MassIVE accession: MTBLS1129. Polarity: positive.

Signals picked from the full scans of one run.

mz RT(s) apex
461.013 163 3.9e3
402.744 163 1.4e4
516.309 163 1.5e4
749.375 163 6.7e3
465.926 163 6.0e3
749.121 163 4.7e3
573.304 164 7.5e3
506.270 164 4.8e3
511.506 164 4.6e3
511.757 164 5.1e3
320.722 164 4.9e3
491.932 164 7.0e3
394.875 164 6.7e3
442.592 164 4.2e3
478.488 165 1.7e4
478.237 165 1.5e4
637.315 165 6.9e3
447.565 165 5.5e3
413.880 165 4.5e3
272.933 165 8.3e3
118.121 165 6.3e3
400.584 165 5.6e3
413.887 165 4.1e3
431.028 165 4.1e3
415.253 165 3.3e4
538.781 165 1.1e4
538.533 165 9.4e3
453.209 165 9.0e3
599.389 166 3.3e4
300.198 166 1.3e4
566.832 166 7.6e3
360.236 166 6.5e3
343.131 166 8.5e3
525.867 166 5.7e3
526.066 166 4.1e3
90.526 166 3.9e3
397.227 167 1.8e4
218.148 167 7.8e3
456.234 167 6.5e3
456.486 167 4.4e3
442.925 167 1.5e4
663.884 167 6.5e3
441.788 167 5.7e3
480.282 167 4.0e3
273.955 168 6.7e3
609.296 168 6.8e3
305.153 168 6.2e3
447.601 168 4.7e3
462.257 168 1.9e4
472.777 168 4.5e3
439.166 169 3.6e4
279.092 169 8.3e3
375.166 169 6.7e3
273.092 169 4.1e3
255.942 170 1.4e4
498.949 170 1.2e4
272.936 170 8.6e3
459.278 170 1.7e4
497.236 170 6.7e3
273.955 170 6.1e3
747.909 170 5.8e3
480.517 171 4.0e3
230.212 172 4.7e3
218.977 172 4.4e3
565.603 172 2.7e4
554.269 172 9.4e3
538.531 172 7.1e3
538.278 172 5.7e3
590.304 172 5.3e3
434.194 172 4.7e3
236.999 172 6.1e3
594.613 172 6.0e3
257.979 172 5.0e3
501.604 172 5.5e3
402.691 172 4.7e3
393.452 173 3.8e4
520.803 173 2.5e4
523.933 173 2.1e4
393.953 173 6.3e3
416.227 173 5.2e3
402.939 173 4.4e3
475.325 174 4.2e3
681.378 174 8.2e3
461.747 174 4.1e3
462.744 174 1.2e4
541.259 175 5.1e3
305.170 175 1.5e4
148.024 175 5.0e3
564.319 176 1.2e4
231.904 176 5.4e3
304.210 176 4.5e3
483.761 176 5.0e3
421.969 176 3.9e3
272.936 177 8.0e3
599.839 177 1.5e4
554.065 177 1.5e4
553.815 177 1.3e4
218.151 177 8.4e3
443.455 177 7.1e3
443.256 177 6.0e3
738.080 177 5.1e3
443.658 177 4.2e3
554.569 177 4.2e3
273.951 178 5.8e3
382.142 178 9.2e3
244.216 178 7.2e3
257.975 178 5.4e3
547.332 178 6.7e3
585.285 178 4.3e3
441.396 179 1.8e4
272.933 179 8.9e3
445.177 179 5.6e3
218.974 179 4.4e3
459.482 179 2.8e4
459.229 179 2.3e4
611.969 179 9.3e3
459.982 179 6.4e3
555.459 179 4.8e3
468.966 179 4.0e3
666.346 180 8.1e3
666.751 180 5.2e3
437.252 180 4.9e3
666.152 180 4.5e3
265.223 180 2.4e4
279.092 180 7.8e3
255.942 181 1.5e4
176.554 181 5.8e3
496.283 181 4.9e3
535.556 182 5.2e3
168.024 182 4.5e3
427.166 182 9.7e3
783.860 182 6.7e3
613.340 182 2.3e4
255.945 182 1.4e4
553.950 182 5.0e3
547.768 183 4.2e3
527.768 183 4.2e3
646.849 183 1.4e4
444.215 183 4.8e3
520.269 184 4.0e4
779.896 184 9.5e3
532.916 184 8.3e3
399.940 184 5.9e3
400.190 184 5.1e3
540.044 184 5.1e3
539.792 184 4.6e3
255.942 184 1.3e4
231.907 184 5.7e3
457.178 185 1.5e4
481.233 185 9.4e3
491.944 185 5.1e3
556.990 185 2.9e4
557.656 185 1.2e4
569.639 185 7.5e3
427.482 185 7.0e3
427.729 185 6.1e3
834.978 185 5.3e3
491.257 185 4.6e3
652.412 185 2.8e4
657.368 185 1.4e4
427.735 185 6.6e3
329.186 185 4.3e3
318.196 185 4.1e3
459.172 185 3.9e3
326.066 186 3.9e3
278.024 186 3.9e3
411.171 186 2.2e4
539.302 186 9.2e3
539.976 186 4.3e3
470.129 186 7.6e3
590.819 186 4.1e3
243.206 187 1.7e4
726.843 187 4.4e3
218.974 187 4.2e3
451.217 187 7.8e3
326.826 187 1.3e4
489.733 187 1.0e4
422.549 187 9.1e3
218.148 187 7.0e3
680.359 187 6.8e3
633.322 187 5.1e3
940.512 187 4.4e3
673.166 188 4.4e3
655.888 188 7.2e3
936.137 188 4.0e3
423.171 188 1.4e4
425.167 188 5.1e3
218.977 188 4.2e3
445.153 188 4.1e3
696.437 189 1.8e4
273.166 189 1.5e4
255.942 189 1.3e4
701.394 189 1.1e4
348.722 189 5.4e3
377.251 189 5.3e3
340.210 189 4.6e3
351.200 189 4.1e3
713.424 189 4.7e3
260.185 190 2.9e4
229.139 190 1.8e4
217.104 190 7.9e3
572.833 190 5.8e3
273.951 190 5.3e3
173.080 190 4.2e3
358.712 190 1.1e4
182.190 190 3.1e4
277.069 190 6.4e3
204.104 190 5.2e3
327.719 190 4.1e3
331.713 191 4.4e3
420.769 191 4.4e3
154.988 191 4.1e3
464.283 191 3.8e3
255.945 191 1.4e4
740.467 191 1.4e4
370.736 191 7.4e3
745.419 191 6.4e3
373.214 191 4.0e3
362.222 191 3.9e3
286.227 192 1.9e4
273.955 192 5.4e3
188.069 192 4.9e3
503.535 192 4.7e3
430.242 193 3.5e4
503.789 193 6.5e3
503.540 193 5.6e3
458.206 193 4.2e3
271.114 193 5.6e3
255.010 193 4.1e3
784.487 194 1.0e4
401.260 194 6.2e3
789.440 194 5.3e3
257.979 194 4.4e3
392.748 194 8.5e3
689.908 194 5.8e3
431.706 194 5.6e3
273.951 194 5.2e3
265.223 194 5.2e3
403.739 194 5.2e3
218.977 195 4.0e3
545.304 195 4.6e3
641.827 196 4.7e3
545.552 196 4.7e3
622.348 196 1.7e4
601.220 196 1.2e4
427.883 196 9.0e3
633.342 196 6.5e3
423.777 196 4.4e3
414.763 196 8.3e3
425.754 196 7.1e3
833.470 196 4.4e3
828.518 197 7.3e3
255.942 197 1.4e4
149.044 197 4.0e3
203.063 198 1.2e4
273.955 198 5.0e3
299.109 198 1.8e4
315.076 198 4.1e3
406.653 198 1.4e4
436.773 199 7.0e3
445.287 199 1.3e4
447.766 199 8.3e3
872.538 199 6.1e3
185.114 200 1.8e4
273.951 200 4.8e3
846.077 200 4.4e3
779.619 200 9.1e3
714.905 200 4.6e3
453.473 200 3.9e3
591.642 200 1.1e4
714.726 200 8.2e3
779.793 200 5.8e3
845.966 200 5.0e3
952.522 200 5.0e3
715.674 201 7.0e3
715.345 201 6.7e3
705.145 201 5.6e3
858.812 201 5.4e3
952.641 201 4.9e3
858.414 201 8.9e3
715.514 201 7.9e3
858.613 201 7.4e3
858.213 201 6.9e3
705.311 201 5.7e3
916.569 201 5.6e3
952.749 201 5.0e3
715.844 201 4.8e3
240.150 201 2.3e4
467.302 201 1.6e4
469.780 201 9.0e3
458.787 201 6.9e3
218.974 201 4.1e3
857.575 201 6.1e3
536.281 201 5.8e3
257.979 202 4.6e3
942.394 202 6.4e3
257.975 202 4.6e3
641.246 202 4.2e3
282.903 202 4.0e3
846.169 202 3.9e3
610.542 203 4.4e3
508.955 203 4.0e3
489.314 203 2.0e4
491.791 203 9.8e3
480.801 203 6.4e3
960.594 203 4.7e3
411.193 204 3.7e4
509.139 204 2.1e4
126.128 204 1.5e4
526.129 204 8.9e3
447.386 204 6.4e3
427.667 204 1.8e4
377.183 204 1.7e4
463.143 204 1.5e4
855.375 204 1.2e4
389.210 204 6.7e3
268.083 205 4.2e3
511.328 205 2.2e4
513.804 205 1.1e4
502.812 205 5.5e3
388.193 205 6.9e3
203.063 206 1.6e4
255.945 206 1.3e4
202.013 206 5.6e3
273.955 206 4.3e3
255.010 206 4.2e3
257.979 206 4.6e3
255.942 207 1.4e4
273.951 207 4.9e3
533.341 207 2.5e4
433.152 207 1.5e4
535.819 207 1.3e4
524.825 207 5.5e3
218.974 207 4.0e3
723.408 207 5.5e3
218.148 208 7.1e3
555.357 208 2.6e4
557.830 208 1.3e4
573.280 208 1.1e4
592.253 208 7.1e3
395.172 208 7.1e3
546.846 208 5.4e3
584.274 208 4.7e3
769.439 208 4.3e3
229.142 209 4.8e3
304.247 209 1.0e4
229.139 209 4.7e3
255.942 209 1.4e4
579.845 210 1.2e4
231.907 210 6.6e3
199.187 210 5.7e3
568.853 210 5.0e3
218.974 210 4.4e3
577.368 210 2.6e4
331.208 210 9.6e3
218.151 211 8.0e3
126.990 211 5.8e3
98.983 211 5.6e3
167.012 211 1.9e4
255.945 211 1.7e4
184.002 211 1.6e4
279.092 211 8.8e3
167.548 211 6.5e3
257.975 211 5.2e3
90.525 211 5.0e3
599.380 212 2.2e4
760.587 212 4.0e3
601.857 212 1.0e4
590.867 212 4.0e3
171.148 213 1.8e4
712.381 213 4.1e3
621.394 213 2.0e4
623.871 213 8.8e3
678.572 214 6.0e3
678.774 214 5.5e3
847.963 214 4.6e3
848.212 214 4.3e3
286.200 214 4.8e3
645.884 214 8.1e3
273.951 214 5.1e3
643.406 215 1.7e4
429.271 215 3.9e3
218.974 216 4.1e3
714.857 216 3.3e4
706.871 216 2.9e4
613.345 216 2.2e4
665.418 216 1.6e4
477.577 216 1.3e4
725.846 216 8.4e3
667.896 216 7.5e3
733.831 216 7.1e3
471.579 216 6.7e3
449.622 216 6.3e3
451.274 216 5.7e3
717.859 216 4.6e3
443.948 216 4.5e3
489.554 216 6.1e3
177.954 216 5.2e3
217.104 217 6.4e3
295.048 217 5.3e3
